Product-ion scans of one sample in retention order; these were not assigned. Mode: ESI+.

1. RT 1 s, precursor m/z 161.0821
161.082 100
120.056 84
93.045 68
68.050 33
121.064 32
96.045 24
119.061 21
64.005 21
134.071 19
95.061 16

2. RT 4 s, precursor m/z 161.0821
161.082 100
120.056 76
93.045 59
68.050 33
121.064 24
96.045 23
119.061 21
95.061 20
134.071 17
79.029 13

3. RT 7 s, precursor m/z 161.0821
161.082 100
120.056 85
93.045 67
68.050 36
121.064 25
96.045 24
119.060 22
134.071 17
95.061 15
54.035 13

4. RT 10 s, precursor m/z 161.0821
161.082 100
120.056 85
93.045 68
68.050 42
121.064 29
96.045 22
95.061 22
119.060 21
134.071 19
79.030 15

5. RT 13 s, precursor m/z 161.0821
161.082 100
120.056 82
93.045 61
68.050 43
121.064 32
96.045 30
95.061 22
119.060 21
134.071 21
79.030 17

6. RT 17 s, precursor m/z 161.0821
161.082 100
120.056 81
93.045 66
68.050 39
121.064 27
96.045 25
134.071 19
95.061 19
119.060 16
79.029 14

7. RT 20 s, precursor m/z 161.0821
161.082 100
120.056 77
93.045 77
68.050 40
121.064 29
96.045 24
95.061 22
119.061 21
134.071 20
79.030 12

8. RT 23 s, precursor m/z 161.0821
161.082 100
120.056 82
93.045 72
68.050 42
121.064 27
96.045 26
119.061 25
134.071 21
95.061 18
111.055 13

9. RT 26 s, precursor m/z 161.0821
161.082 100
120.056 78
93.045 62
68.050 34
121.064 27
96.045 23
119.060 17
95.061 17
134.071 16
111.055 11

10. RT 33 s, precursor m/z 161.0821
161.082 100
120.056 77
93.045 54
68.050 39
96.045 27
121.064 27
119.061 20
95.061 19
79.029 13
134.071 13

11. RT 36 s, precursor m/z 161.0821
161.082 100
120.056 81
93.045 63
68.050 34
121.064 29
119.060 24
95.061 23
96.045 23
134.071 17
79.030 14

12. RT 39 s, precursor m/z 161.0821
161.082 100
93.045 71
120.056 69
68.050 37
121.064 24
119.061 19
96.045 18
134.072 17
95.061 17
54.035 11

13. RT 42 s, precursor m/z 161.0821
161.082 100
120.056 82
93.045 70
68.050 40
121.064 28
96.045 27
134.071 25
95.061 25
119.060 22
54.035 18

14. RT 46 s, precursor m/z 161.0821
161.082 100
120.056 91
93.045 76
68.050 44
121.064 30
96.045 26
134.071 22
95.061 20
119.060 18
54.035 14

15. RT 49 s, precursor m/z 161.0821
161.082 100
120.055 76
121.063 49
93.045 47
68.050 27
134.071 20
79.029 17
96.044 14
95.060 13
119.060 12

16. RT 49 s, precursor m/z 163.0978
54.034 100
122.071 74
81.045 71
163.097 71
136.086 31
113.963 14
121.063 10
95.060 9
123.078 7
140.081 6

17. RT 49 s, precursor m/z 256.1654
256.165 100
210.123 83
225.146 60
184.107 56
224.138 15
166.133 9
197.115 7
211.126 7
226.150 6
154.097 4

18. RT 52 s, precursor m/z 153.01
123.008 100
109.011 59
79.022 45
101.014 41
148.977 17
61.011 15
141.016 14
130.966 14
118.016 13
71.930 12

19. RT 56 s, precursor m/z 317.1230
155.070 100
85.029 65
137.060 52
119.049 18
127.039 16
97.029 13
69.034 13
109.028 9
109.065 8
91.055 8

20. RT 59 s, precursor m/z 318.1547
85.029 100
121.065 36
155.070 36
127.039 25
145.050 21
97.029 13
137.060 12
187.075 7
61.029 7
81.034 7

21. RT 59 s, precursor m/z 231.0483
85.980 100
231.048 21
114.092 16
148.970 6
131.118 4

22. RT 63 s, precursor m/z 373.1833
373.183 100
203.052 90
225.886 73
294.955 44
61.011 6
184.025 5
245.873 5
52.995 4

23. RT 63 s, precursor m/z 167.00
134.920 100
157.011 73
79.022 52
142.967 33
78.014 29
61.011 27
152.930 27
116.909 20
62.991 17
150.951 14

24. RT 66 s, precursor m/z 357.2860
227.175 100
114.091 93
244.202 55
357.286 49
340.259 38
131.118 34
209.165 24
96.081 17
322.249 14
339.276 13

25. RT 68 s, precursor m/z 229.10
115.037 100
61.011 89
150.951 88
168.961 34
216.928 11
123.945 8
165.974 8

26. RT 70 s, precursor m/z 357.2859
114.091 100
227.175 88
244.202 56
357.287 40
131.118 37
340.259 33
209.165 19
96.081 10
268.888 10
322.249 9

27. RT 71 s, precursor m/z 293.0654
159.044 100
221.044 100
247.060 98
219.065 95
215.034 91
187.039 82
263.055 56
85.029 47
275.055 40
205.049 38

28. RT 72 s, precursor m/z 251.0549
205.049 100
233.044 65
177.054 35
219.029 31
191.034 27
175.039 17
147.044 13
233.126 11
190.026 8
119.049 7

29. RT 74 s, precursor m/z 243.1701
114.091 100
85.065 38
113.060 28
131.118 15
115.095 4
84.960 4
208.133 3

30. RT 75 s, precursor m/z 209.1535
83.050 100
121.101 72
167.143 71
55.055 51
83.086 36
151.112 34
107.086 31
109.101 23
203.938 22
209.153 21

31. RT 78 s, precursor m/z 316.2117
216.123 100
159.065 29
176.092 26
316.212 19
63.912 14
85.065 11
102.092 7
217.126 6
123.117 5
115.039 5

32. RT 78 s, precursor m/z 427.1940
427.194 100
397.183 92
398.187 14
397.234 4

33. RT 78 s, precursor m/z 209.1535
83.050 100
167.143 70
55.055 48
121.101 48
83.086 38
203.938 37
151.112 31
109.101 30
107.086 27
209.153 20

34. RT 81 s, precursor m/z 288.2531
102.092 100
288.253 37
202.180 20
62.061 12
69.070 7
85.065 6
123.117 4
184.170 4
128.107 4
103.095 3

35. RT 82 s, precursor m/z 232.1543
114.091 100
214.144 29
132.102 19
55.055 6
96.081 5
101.060 4
115.095 4
69.070 3

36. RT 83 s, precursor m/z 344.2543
114.091 100
227.175 36
131.118 18
326.244 13
89.060 13
228.159 13
244.201 11
327.226 10
96.081 6
133.086 4

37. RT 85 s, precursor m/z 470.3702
114.091 100
227.175 79
209.165 41
357.286 39
244.202 39
340.258 38
470.371 37
322.249 32
96.081 23
453.346 21

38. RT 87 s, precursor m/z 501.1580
501.157 100
317.085 8
471.110 4
81.071 3
279.325 3
395.902 3

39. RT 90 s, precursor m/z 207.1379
85.029 100
123.117 69
207.138 47
147.117 43
189.127 37
178.086 27
119.086 26
105.070 24
149.096 21
145.101 20

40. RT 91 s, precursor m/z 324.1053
324.105 100
147.044 17
194.118 11
263.941 7
246.939 6
245.930 5
228.928 5
61.011 4
114.092 3
93.890 3

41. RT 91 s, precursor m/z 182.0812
164.070 100
136.076 81
182.081 79
108.081 37
125.060 32
126.055 29
154.086 27
81.070 23
126.091 23
155.975 22

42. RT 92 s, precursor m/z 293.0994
63.918 100
293.098 53
191.954 33
150.951 13
91.055 7
204.961 6
71.072 5

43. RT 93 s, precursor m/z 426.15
174.969 100
426.144 85
91.055 17
186.968 16
63.970 7
63.966 7
175.974 6
293.098 6
234.990 5
206.002 4

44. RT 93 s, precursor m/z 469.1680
232.071 100
63.963 59
469.167 58
438.148 23
185.042 21
275.089 19
113.021 17
259.078 16
233.075 9
201.036 7

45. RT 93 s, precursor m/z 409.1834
409.183 100
203.053 2
247.131 1

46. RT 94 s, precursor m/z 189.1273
189.127 100
171.117 77
156.093 31
147.117 22
145.101 20
159.117 16
119.086 13
64.002 9
147.080 9
174.104 9

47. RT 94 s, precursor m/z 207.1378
85.029 100
123.117 77
207.138 33
149.096 23
109.101 20
189.127 14
147.117 12
121.101 11
125.060 9
119.086 9

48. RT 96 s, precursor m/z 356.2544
114.091 100
208.133 18
227.175 14
131.118 13
85.065 9
113.060 9
96.081 8
190.123 6
244.201 5
115.095 3

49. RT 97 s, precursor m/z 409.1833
409.183 100
65.027 12
88.921 2
117.869 2

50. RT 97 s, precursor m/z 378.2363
378.236 100
308.823 1
350.724 1
371.834 1

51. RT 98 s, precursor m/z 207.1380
95.086 100
123.081 72
149.096 64
207.138 32
189.127 27
161.132 26
119.086 26
107.086 20
147.117 18
121.101 17

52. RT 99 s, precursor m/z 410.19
410.187 100
63.954 12
203.053 7
185.042 3
63.951 2
247.131 1

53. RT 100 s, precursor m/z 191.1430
191.143 100
149.096 72
107.086 34
173.133 31
121.101 28
135.080 19
147.117 16
149.132 16
95.086 16
133.101 15

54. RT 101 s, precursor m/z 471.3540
114.091 100
228.159 78
227.175 52
358.269 50
245.186 49
471.353 48
341.243 47
209.165 44
453.344 30
322.249 26

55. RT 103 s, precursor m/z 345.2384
114.091 100
228.159 49
327.228 17
132.102 16
245.186 15
227.175 9
96.081 6
229.162 4
328.231 3
69.070 3

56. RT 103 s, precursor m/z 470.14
317.084 100
470.135 33
318.087 20
175.036 18
337.089 7
114.091 5
185.042 4
275.073 4
229.068 4
319.088 4

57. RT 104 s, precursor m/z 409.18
409.183 100
63.784 13
247.131 4
96.775 3
63.788 3
288.079 1
112.810 1

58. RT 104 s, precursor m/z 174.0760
174.076 100
97.029 84
114.055 49
60.045 45
84.045 26
131.086 12
133.101 11
96.045 10
69.034 10
115.039 9

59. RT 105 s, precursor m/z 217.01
157.011 100
61.011 12
139.000 5
174.985 3

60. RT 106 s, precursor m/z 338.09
185.042 100
175.036 80
338.092 37
176.040 12
186.044 8
305.062 5
237.034 5
177.055 4
85.029 3
213.035 3

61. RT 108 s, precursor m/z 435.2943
435.294 100
63.806 11
149.024 1
206.136 1

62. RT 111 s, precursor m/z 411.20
411.199 100
63.884 26
118.089 3
312.742 3
237.248 3

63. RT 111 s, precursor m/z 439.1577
439.156 100
307.114 3
419.462 3
320.381 2
143.176 2
68.980 2

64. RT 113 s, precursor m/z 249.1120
249.112 100
159.080 77
187.075 56
204.078 36
131.085 35
189.091 30
129.070 26
231.101 23
161.096 23
171.080 16

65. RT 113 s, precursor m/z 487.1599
81.034 100
109.029 79
107.049 54
147.044 35
237.091 33
141.054 26
265.085 15
113.060 14
99.044 12
103.039 12

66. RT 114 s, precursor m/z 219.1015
189.091 100
174.067 52
201.091 50
219.101 48
192.962 31
159.080 29
131.085 28
134.956 25
141.070 20
157.065 17

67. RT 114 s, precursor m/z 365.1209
63.912 100
347.193 44
365.119 41
130.865 6

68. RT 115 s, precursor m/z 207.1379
85.029 100
123.117 78
207.138 35
149.096 23
109.101 21
147.117 16
189.127 14
121.101 12
184.969 12
125.060 10

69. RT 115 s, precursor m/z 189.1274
189.127 100
171.117 72
156.093 26
147.117 23
145.101 17
119.086 15
174.104 12
159.117 12
147.080 11
133.101 6

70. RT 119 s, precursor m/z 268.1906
174.149 100
98.097 79
156.138 73
250.180 68
268.190 49
116.107 29
135.080 19
114.091 15
59.050 15
168.959 9

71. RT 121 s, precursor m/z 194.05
194.053 100
133.028 87
178.026 39
165.055 18
137.060 15
134.032 14
149.060 11
179.029 7
177.054 6
145.028 5

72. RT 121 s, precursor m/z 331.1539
151.075 100
137.060 82
227.106 50
189.091 34
255.101 30
163.075 26
253.122 24
253.085 23
195.081 23
285.112 21

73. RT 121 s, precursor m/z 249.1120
249.112 100
159.080 77
187.075 57
131.086 35
204.078 34
189.091 34
231.101 27
161.096 26
129.070 22
157.065 18

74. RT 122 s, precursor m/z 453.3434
209.165 100
210.149 83
100.112 82
453.343 63
226.191 31
326.280 24
435.333 23
336.227 21
182.154 15
228.159 13

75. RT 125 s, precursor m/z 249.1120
249.112 100
159.080 73
187.075 54
204.078 38
131.086 32
189.091 27
161.096 23
231.101 22
129.070 19
171.080 17

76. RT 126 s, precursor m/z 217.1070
155.070 100
111.044 64
173.081 42
217.107 23
83.050 17
101.060 16
55.055 9
129.055 9
89.060 9
127.075 7

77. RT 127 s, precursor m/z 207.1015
176.083 100
207.102 27
161.060 10
177.088 10
192.078 9
175.075 7
151.075 5
147.081 3
177.055 3
133.065 3

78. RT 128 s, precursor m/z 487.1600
81.034 100
109.029 81
107.049 53
237.091 34
147.044 26
141.054 25
265.086 19
113.060 15
85.029 11
145.065 10

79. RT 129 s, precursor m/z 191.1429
133.101 100
191.143 56
173.132 33
107.086 30
135.080 28
109.101 28
149.132 22
121.101 20
137.096 18
131.085 17

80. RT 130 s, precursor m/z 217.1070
155.070 100
111.044 65
173.081 43
157.011 27
217.106 23
83.050 19
101.060 15
129.055 10
55.055 10
89.060 8

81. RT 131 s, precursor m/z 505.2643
99.081 100
87.044 47
115.039 45
211.169 43
155.106 41
97.029 40
69.034 37
85.029 26
133.049 23
193.159 19

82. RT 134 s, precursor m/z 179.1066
179.106 100
133.101 54
107.086 30
161.096 26
93.070 12
134.956 9
105.070 8
121.065 6
150.951 5
91.054 5

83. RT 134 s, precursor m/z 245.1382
97.102 100
125.096 99
83.086 31
107.086 24
55.055 23
189.112 22
57.034 22
67.055 17
135.081 10
69.034 9

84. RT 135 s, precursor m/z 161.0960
133.101 100
105.070 46
161.096 41
91.055 11
119.086 9
134.105 7
131.086 5
146.073 4
143.086 3

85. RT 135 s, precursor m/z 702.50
701.493 100
702.496 98

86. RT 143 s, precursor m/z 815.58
815.581 100
63.998 6
512.808 1

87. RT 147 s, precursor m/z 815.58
815.580 100
222.282 1
791.317 1
683.135 1
74.929 1
418.468 1
167.948 1

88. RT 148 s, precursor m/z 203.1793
147.117 100
203.179 47
105.070 20
95.086 17
119.086 15
107.086 13
133.101 10
109.101 10
161.133 8
121.101 8

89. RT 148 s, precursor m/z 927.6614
927.661 100

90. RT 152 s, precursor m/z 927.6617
927.661 100
64.366 2

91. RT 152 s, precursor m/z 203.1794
147.117 100
203.179 91
95.086 31
119.086 28
109.101 27
105.070 27
133.101 24
107.086 17
161.132 17
81.070 16

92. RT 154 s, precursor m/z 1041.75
1041.748 100
1040.745 87

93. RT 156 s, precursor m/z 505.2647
99.081 100
87.044 38
97.029 36
115.039 35
69.034 31
135.117 30
193.159 22
85.029 21
155.106 18
211.169 16

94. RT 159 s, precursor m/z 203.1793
203.179 100
147.117 81
109.101 40
95.086 38
133.101 38
105.070 35
119.086 33
161.132 26
121.101 16
81.070 15

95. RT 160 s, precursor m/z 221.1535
93.070 100
79.055 35
119.085 34
161.132 33
121.101 32
107.086 26
91.054 21
95.086 20
63.995 19
221.154 18

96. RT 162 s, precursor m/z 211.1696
107.086 100
71.050 58
105.070 38
135.117 33
175.148 30
63.901 19
81.070 16
119.086 15
95.086 15
133.101 14

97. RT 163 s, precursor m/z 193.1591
107.086 100
105.070 36
193.159 25
71.050 24
175.148 23
135.117 22
133.101 17
119.086 13
95.086 11
133.065 8

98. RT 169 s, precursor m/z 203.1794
147.117 100
203.179 85
95.086 42
119.085 40
109.101 38
133.101 35
105.070 34
84.960 27
161.132 27
81.070 24

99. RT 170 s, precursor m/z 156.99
125.002 100
115.964 89
106.992 79
97.008 30
74.938 28
133.974 17
78.997 13
126.955 12
92.948 9
53.940 8

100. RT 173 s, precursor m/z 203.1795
147.117 100
203.179 55
133.101 22
105.070 22
95.086 21
119.086 18
109.101 12
107.086 11
161.132 10
121.101 8

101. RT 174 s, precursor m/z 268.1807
74.097 100
195.091 48
268.180 14
175.123 14
196.095 3

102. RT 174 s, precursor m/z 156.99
125.002 100
115.964 86
106.992 77
97.008 28
74.938 26
133.974 17
78.997 15
126.955 11
92.948 10
53.940 9

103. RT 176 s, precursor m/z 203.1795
147.117 100
203.179 90
133.101 43
109.101 41
105.070 39
95.086 35
84.960 33
119.086 32
161.132 28
81.070 20

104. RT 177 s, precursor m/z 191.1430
191.143 100
109.101 68
107.086 61
173.132 53
121.101 52
133.101 39
131.085 36
135.080 33
71.050 28
147.117 26

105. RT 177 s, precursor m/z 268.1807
74.097 100
195.092 52
175.123 16
268.182 15
220.884 6
81.070 6
196.095 3

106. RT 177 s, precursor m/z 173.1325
173.132 100
131.085 56
145.101 16
158.109 15
119.085 5
149.940 3
105.070 3
132.089 3
144.093 2
131.930 2

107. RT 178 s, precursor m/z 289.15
195.092 100
289.152 22
196.095 21
94.065 10

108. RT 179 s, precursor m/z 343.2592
114.091 100
228.159 21
98.097 17
132.102 9
227.175 9
326.176 7
245.186 5
308.164 3

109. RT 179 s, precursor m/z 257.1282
229.133 100
242.105 83
229.098 47
228.088 46
230.118 44
212.107 39
257.128 38
164.070 32
122.060 27
202.122 23

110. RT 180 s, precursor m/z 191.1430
191.143 100
109.101 77
135.080 58
107.086 50
121.101 49
173.132 47
131.086 41
133.101 31
147.116 25
149.096 20

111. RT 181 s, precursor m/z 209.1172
95.086 100
93.070 88
135.117 80
107.086 68
145.101 61
163.111 55
203.938 53
79.055 50
81.070 41
67.055 33

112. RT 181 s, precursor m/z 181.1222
163.112 100
135.117 95
95.086 92
93.070 91
107.086 72
145.101 62
79.055 48
121.101 44
81.070 42
55.055 40

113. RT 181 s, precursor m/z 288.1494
195.091 100
288.149 70
94.065 11
196.095 10
131.049 4

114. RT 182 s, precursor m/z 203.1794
147.117 100
203.179 79
95.086 42
133.101 40
119.086 39
105.070 37
109.101 32
161.132 27
81.070 26
84.960 25

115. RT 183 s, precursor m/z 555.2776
555.277 100
335.094 23
275.073 2
152.038 2
283.862 2
72.886 1
219.255 1
68.916 1
73.052 1

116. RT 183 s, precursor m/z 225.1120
179.106 100
135.117 68
107.086 63
161.096 61
133.101 59
93.070 26
165.006 17
109.101 13
121.065 13
156.975 12

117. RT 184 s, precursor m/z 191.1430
191.143 100
173.132 46
107.086 19
135.080 19
131.086 18
133.101 18
95.086 16
149.096 15
121.101 15
109.101 14

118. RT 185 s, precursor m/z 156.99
125.002 100
115.964 93
106.992 72
97.008 29
74.938 27
133.974 19
78.997 12
126.955 12
92.948 10
53.940 8

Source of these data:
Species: Euphorbiaceae
Acquired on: Q-Exactive Plus
Preparation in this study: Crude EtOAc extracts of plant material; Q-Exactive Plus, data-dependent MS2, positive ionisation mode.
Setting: New Caledonia
Extract: ethyl acetate
Material: plant crude extract
Method: Q-Exactive Plus, ddMS2, positive mode
Data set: New Caledonian Euphorbiaceae part1
Accession: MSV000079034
